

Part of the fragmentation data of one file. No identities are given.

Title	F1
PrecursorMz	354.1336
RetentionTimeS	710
|Mass|Int. %|
|---:|---:|
|354.1333|100|
|188.0695|11|
|206.0818|3|
|337.1279|1|
|306.1043|1|
|324.1170|1|
//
